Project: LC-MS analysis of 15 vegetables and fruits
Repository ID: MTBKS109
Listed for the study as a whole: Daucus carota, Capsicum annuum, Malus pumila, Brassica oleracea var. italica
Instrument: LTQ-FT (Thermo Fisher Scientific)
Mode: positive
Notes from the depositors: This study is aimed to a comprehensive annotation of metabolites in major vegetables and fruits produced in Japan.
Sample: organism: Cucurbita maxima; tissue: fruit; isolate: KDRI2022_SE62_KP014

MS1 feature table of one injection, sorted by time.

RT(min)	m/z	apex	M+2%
42.88	608.384	1.5e4	-
42.88	321.144	1.0e4	-
42.88	437.340	3.0e3	-
42.94	773.337	2.1e4	-
42.94	473.176	1.5e4	-
42.94	608.255	1.3e4	-
42.94	195.088	4.5e3	-
42.99	394.197	1.9e4	-
42.99	343.117	8.4e3	-
42.99	378.248	6.1e3	-
42.99	829.352	6.0e3	-
43.06	307.102	5.1e4	-
43.06	438.233	3.3e4	-
43.06	415.156	1.6e4	-
43.06	348.129	1.6e4	-
43.06	431.132	1.3e4	-
43.06	323.160	7.5e3	-
43.13	531.241	1.4e4	-
43.13	325.114	8.6e3	-
43.13	845.069	4.6e3	-
43.13	331.321	3.2e3	-
43.21	681.276	3.3e4	-
43.21	538.228	2.5e4	-
43.21	455.184	9.8e3	-
43.21	651.266	8.7e3	-
43.21	845.088	3.5e3	-
43.28	705.252	3.1e4	-
43.28	375.164	1.8e4	-
43.28	688.268	5.1e3	-
43.35	491.163	3.2e4	-
43.35	507.137	1.9e4	-
43.35	614.738	1.6e4	-
43.35	451.170	1.4e4	-
43.35	748.639	1.1e4	-
43.35	599.266	8.9e3	-
43.35	670.705	6.8e3	-
43.35	736.437	6.1e3	-
43.42	420.222	2.0e4	-
43.42	241.144	1.4e4	-
43.42	962.240	9.6e3	-
43.42	441.866	4.7e3	-
43.48	751.774	5.7e3	-
43.52	437.194	1.2e4	-
43.52	1120.595	5.1e3	-
43.57	841.350	4.0e4	-
43.57	493.242	1.0e4	-
43.57	477.248	8.4e3	-
43.57	697.315	7.8e3	-
43.57	719.294	5.9e3	-
43.57	1127.645	4.9e3	-
43.62	392.243	5.0e4	-
43.62	315.195	4.9e4	-
43.62	374.232	4.4e4	-
43.62	331.190	1.9e4	-
43.62	511.254	1.8e4	-
43.62	287.200	1.7e4	-
43.62	305.211	1.6e4	-
43.62	495.258	1.3e4	-
43.62	529.264	9.6e3	-
43.62	615.790	8.6e3	-
43.62	241.106	8.3e3	-
43.62	478.206	7.7e3	-
43.62	699.277	5.5e3	-
43.68	543.280	2.5e4	-
43.68	425.217	1.6e4	-
43.81	683.292	3.3e4	-
43.81	387.165	3.2e4	-
43.81	566.245	1.3e4	-
43.81	627.178	1.1e4	-
43.81	666.285	1.0e4	-
43.81	728.354	8.5e3	-
43.81	457.242	5.3e3	-
43.81	321.144	5.2e3	-
43.90	527.249	4.2e4	-
43.90	319.190	3.5e4	-
43.90	689.280	3.2e4	-
43.90	712.353	2.9e4	-
43.90	347.185	2.9e4	-
43.90	424.218	2.3e4	-
43.90	429.173	2.0e4	-
43.90	245.138	1.6e4	-
43.90	367.213	1.4e4	-
43.90	374.144	1.4e4	-
43.90	503.249	7.4e3	-
43.99	349.201	5.0e4	-
43.99	473.179	2.8e4	-
43.99	518.213	1.9e4	-
44.07	430.243	1.1e4	-
44.14	411.199	4.8e4	-
44.14	393.212	4.1e4	-
44.14	427.172	3.4e4	-
44.14	410.238	3.3e4	-
44.14	389.217	3.2e4	-
44.14	415.194	2.7e4	-
44.14	231.159	1.9e4	-
44.14	432.258	1.2e4	-
44.14	420.259	1.1e4	-
44.14	371.207	1.1e4	-
44.14	438.268	1.0e4	-
44.14	450.267	1.0e4	-
44.14	643.217	4.7e3	-
44.20	475.216	9.6e3	-
44.27	413.180	8.1e3	-
44.37	272.132	8.6e3	-
44.37	847.064	6.5e3	-
44.37	751.760	5.3e3	-
44.44	508.181	4.7e4	-
44.44	605.244	1.1e4	-
44.58	559.200	5.2e4	-
44.58	554.245	5.1e4	-
44.58	640.280	3.0e4	-
44.66	453.115	2.7e4	-
44.72	733.232	3.9e4	-
44.72	437.141	2.9e4	-
44.72	749.204	2.9e4	-
44.72	348.129	2.8e4	-
44.72	518.258	2.8e4	-
44.72	387.144	2.6e4	-
44.72	750.202	2.4e4	-
44.72	325.112	9.2e3	-
44.78	711.250	4.6e4	-
44.78	526.215	8.0e3	-
44.78	846.062	6.8e3	-
44.85	916.808	2.1e4	-
44.85	748.641	1.3e4	-
44.85	694.258	1.3e4	-
44.85	959.676	8.6e3	-
44.85	206.081	5.4e3	-
44.92	635.272	4.1e4	-
44.92	510.224	4.1e4	-
44.92	698.341	3.0e4	-
44.92	356.097	2.4e4	-
44.92	315.134	1.7e4	-
44.92	667.506	9.3e3	-
44.92	412.216	9.1e3	-
44.99	432.258	2.5e4	-
44.99	387.201	2.2e4	-
44.99	225.148	1.9e4	-
44.99	409.185	1.5e4	-
44.99	751.766	7.3e3	-
44.99	434.015	7.0e3	-
45.16	695.295	4.4e4	-
45.16	647.156	3.3e4	-
45.16	614.738	2.3e4	-
45.16	843.094	1.9e4	-
45.16	269.139	1.7e4	-
45.16	385.149	1.7e4	-
45.16	747.086	1.7e4	-
45.16	610.564	1.3e4	-
45.16	666.882	3.3e3	-
45.24	673.218	2.8e4	-
45.24	511.220	2.2e4	-
45.24	663.267	1.1e4	-
45.24	664.274	1.1e4	-
45.24	615.791	9.8e3	-
45.24	667.460	7.8e3	-
45.31	462.197	3.3e4	-
45.31	470.239	2.8e4	-
45.31	295.117	1.6e4	-
45.31	474.197	1.2e4	-
45.31	488.249	1.0e4	-
45.31	227.983	7.1e3	-
45.31	365.196	6.8e3	-
45.38	458.239	2.5e4	-
45.47	413.217	2.4e4	-
45.54	520.232	4.9e4	-
45.68	814.275	2.2e4	-
45.76	993.179	1.9e4	-
45.76	478.206	6.0e3	-
45.82	526.220	1.1e4	-
45.82	365.196	1.0e4	-
45.82	811.337	5.4e3	-
45.90	475.217	4.7e4	-
45.90	612.644	1.3e4	-
45.90	497.199	9.9e3	-
45.90	847.058	6.9e3	-
45.99	393.188	2.4e4	-
45.99	209.153	2.2e4	-
45.99	409.163	1.8e4	-
45.99	402.248	1.0e4	-
45.99	388.233	7.3e3	-
46.08	785.337	1.7e4	-
46.08	469.207	1.3e4	-
46.16	414.248	1.9e4	-
46.16	436.340	5.8e3	-
46.20	440.248	1.3e4	-
46.20	417.173	1.1e4	-
46.20	733.245	1.0e4	-
46.20	740.345	9.7e3	-
46.20	470.201	8.6e3	-
46.20	395.191	7.6e3	-
46.25	412.217	3.8e4	-
46.25	307.102	1.9e4	-
46.25	717.273	1.7e4	-
46.25	453.173	1.6e4	-
46.25	446.196	1.4e4	-
46.30	431.191	4.2e4	-
46.30	251.128	2.2e4	-
46.30	492.243	1.4e4	-
46.30	476.226	1.1e4	-
